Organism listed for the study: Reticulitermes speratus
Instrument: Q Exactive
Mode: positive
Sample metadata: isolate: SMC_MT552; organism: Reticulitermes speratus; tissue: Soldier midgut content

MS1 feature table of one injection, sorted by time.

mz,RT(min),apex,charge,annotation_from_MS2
349.2376,12.06,2.4e5,1,
506.2881,12.23,1.0e6,1,
528.2701,12.23,1.4e5,1,
496.3400,12.62,2.6e5,1,C24H51NO7P+
426.3578,12.81,4.5e5,1,C25H48NO4+
336.3261,13.03,1.6e5,1,
363.2531,13.43,3.1e5,1,C22H35O4+
362.2451,13.43,2.8e5,-,
336.3261,13.48,1.6e5,1,
496.3400,13.60,1.9e5,1,LPC 16:0; C24H50NO7P [M+H]+
522.3558,13.63,1.3e6,1,C26H53NO7P+
480.3086,14.13,5.8e5,1,LPE 18:1; C23H46NO7P [M+H]+
336.3260,14.13,5.5e5,1,C22H42NO+
522.3558,14.53,7.0e5,1,LPC 18:1; C26H52NO7P [M+H]+
352.3210,14.57,4.9e5,1,
411.3218,14.72,6.3e5,1,
433.3038,14.72,1.5e5,1,
280.2634,14.80,1.7e6,1,
263.2369,14.80,1.8e5,1,
480.3086,15.01,4.6e5,1,LPE 18:1; C23H46NO7P [M+H]+
352.3209,15.01,1.3e5,1,
674.4395,15.09,2.9e5,1,
508.3038,15.15,1.5e6,1,C24H47NO8P+
530.2856,15.19,2.5e5,1,
573.9005,15.76,1.2e6,-,
513.8430,15.76,6.1e5,-,
379.0137,15.76,5.1e5,1,
555.8538,15.76,2.4e5,-,
508.3037,15.76,2.1e5,1,C24H47NO8P+
350.9824,15.76,1.5e5,-,
372.2567,15.85,1.5e5,1,
654.3326,16.54,1.2e6,1,
637.3052,16.54,2.2e5,1,
650.4396,16.58,3.6e5,-,
256.2634,16.92,2.6e5,1,
435.3946,17.14,2.1e5,1,
573.9004,17.22,8.7e5,-,
513.8431,17.22,1.7e5,-,
354.3366,17.35,2.9e5,1,C22H44NO2+
676.4553,17.62,1.1e6,-,
